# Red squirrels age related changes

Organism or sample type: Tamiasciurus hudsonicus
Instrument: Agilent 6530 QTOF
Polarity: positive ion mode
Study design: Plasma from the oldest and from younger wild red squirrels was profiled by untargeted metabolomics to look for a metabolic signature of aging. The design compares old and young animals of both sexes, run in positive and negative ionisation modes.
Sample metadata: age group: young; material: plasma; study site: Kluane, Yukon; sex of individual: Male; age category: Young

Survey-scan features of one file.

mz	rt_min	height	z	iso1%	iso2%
367.334	24.25	3.9e3	1	31	-
803.559	24.25	3.9e3	-	-	-
393.261	24.25	2.8e3	2	55	-
840.514	24.25	2.7e3	1	69	-
389.749	24.25	2.6e3	-	-	-
615.262	24.26	8.2e3	1	46	-
824.572	24.26	6.6e3	1	64	32
831.550	24.26	3.7e3	-	-	-
110.009	24.26	2.2e3	-	-	-
116.986	24.27	4.7e3	-	-	-
716.558	24.27	4.2e3	-	-	-
846.541	24.27	4.0e3	1	71	-
776.551	24.27	3.2e3	-	-	-
126.984	24.27	3.2e3	-	-	-
214.988	24.27	2.8e3	-	-	-
188.979	24.27	2.6e3	-	-	-
885.516	24.27	2.6e3	-	-	-
818.558	24.27	2.5e3	1	74	-
122.977	24.27	2.2e3	-	-	-
141.959	24.28	1.2e4	-	-	-
794.566	24.28	9.4e3	1	61	36
127.957	24.28	9.0e3	-	-	-
856.579	24.28	8.9e3	1	62	-
101.965	24.28	6.4e3	-	-	-
159.983	24.28	5.8e3	1	15	-
174.958	24.28	5.3e3	-	-	-
142.990	24.28	5.3e3	-	-	-
862.511	24.28	4.8e3	1	56	58
878.562	24.28	4.7e3	1	64	-
872.536	24.28	4.4e3	1	65	-
884.497	24.28	4.0e3	-	-	-
866.522	24.28	3.8e3	1	60	39
923.497	24.28	3.2e3	1	68	65
176.953	24.28	3.1e3	-	-	-
98.961	24.28	2.9e3	-	-	-
126.986	24.28	2.9e3	-	-	-
749.612	24.28	2.9e3	-	-	-
836.516	24.28	2.8e3	1	63	58
155.003	24.28	2.7e3	-	-	-
205.987	24.28	2.4e3	-	-	-
139.984	24.28	2.2e3	-	-	-
140.995	24.29	1.3e4	-	-	-
173.962	24.29	7.5e3	-	-	-
909.541	24.29	5.1e3	1	55	-
167.010	24.29	4.2e3	-	-	-
138.972	24.29	3.8e3	-	-	-
886.505	24.29	3.2e3	-	-	-
133.930	24.29	2.6e3	-	-	-
874.497	24.29	2.5e3	1	61	-
887.533	24.29	2.4e3	-	-	-
738.544	24.29	2.4e3	-	-	-
792.549	24.29	1.0e4	1	55	-
385.755	24.29	6.0e3	2	43	-
786.563	24.29	3.5e3	-	-	-
627.535	24.29	3.4e3	1	48	-
402.772	24.29	2.5e3	2	58	-
372.272	24.30	1.3e4	2	44	-
793.551	24.30	5.9e3	-	-	-
763.050	24.30	4.4e3	2	103	-
767.567	24.30	4.0e3	-	-	-
800.533	24.30	3.7e3	-	-	-
404.764	24.30	2.8e3	2	47	-
402.767	24.30	2.5e3	2	58	-
772.041	24.30	2.2e3	-	-	-
816.549	24.31	8.6e3	2	85	-
617.277	24.31	3.6e3	1	51	-
822.530	24.32	6.5e3	2	92	-
775.051	24.32	3.9e3	1	45	-
822.032	24.32	2.2e3	-	-	-
813.543	24.33	1.3e4	2	102	-
504.347	24.33	3.8e3	1	39	-
818.051	24.33	2.9e3	-	-	-
848.040	24.33	2.4e3	2	87	-
444.260	24.34	2.7e3	-	-	-
825.543	24.34	1.2e4	2	96	-
431.749	24.34	7.0e3	2	69	-
835.030	24.34	6.4e3	1	66	23
835.544	24.34	6.1e3	1	47	31
385.168	24.34	5.2e3	1	30	43
430.748	24.34	4.4e3	2	58	-
908.495	24.34	3.0e3	-	-	-
444.759	24.34	2.6e3	2	55	-
947.499	24.34	2.3e3	1	69	41
378.273	24.35	6.5e3	2	45	-
741.551	24.35	3.5e3	-	-	-
890.521	24.35	3.2e3	1	60	-
755.593	24.35	3.1e3	-	-	-
781.049	24.35	2.9e3	1	69	-
910.522	24.35	2.7e3	-	-	-
838.549	24.35	2.4e3	2	84	-
779.550	24.35	2.3e3	-	-	-
786.517	24.36	9.1e3	-	-	-
772.553	24.36	5.3e3	-	-	-
817.551	24.36	5.0e3	-	-	-
435.769	24.36	4.7e3	2	42	-
821.533	24.36	2.8e3	-	-	-
823.531	24.37	6.1e3	2	73	-
433.256	24.37	2.6e3	-	-	-
825.030	24.37	2.6e3	-	-	-
769.051	24.37	2.1e3	2	129	-
